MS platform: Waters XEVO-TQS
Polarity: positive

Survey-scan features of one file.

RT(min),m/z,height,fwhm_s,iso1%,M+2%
9.26,769.869,1.3e8,33,-,-
9.26,769.933,1.3e8,31,-,-
9.26,769.997,1.3e8,33,-,-
9.26,770.381,1.3e8,35,-,-
9.26,770.445,1.3e8,37,-,-
9.26,770.509,1.3e8,33,-,-
9.26,770.573,1.3e8,29,-,-
9.26,627.293,1.3e8,20,-,-
9.26,627.421,1.3e8,20,-,-
9.26,627.549,1.3e8,20,-,-
9.26,627.229,1.3e8,16,-,-
9.26,627.357,1.3e8,20,-,-
9.26,627.485,1.2e8,20,-,-
9.33,144.957,1.3e8,169,-,-
9.33,144.893,1.3e8,169,-,-
9.33,144.829,1.3e8,169,-,-
9.33,145.021,1.3e8,167,-,-
9.33,145.085,1.3e8,167,-,-
9.36,144.765,1.3e8,167,-,-
9.36,145.149,1.3e8,167,-,-
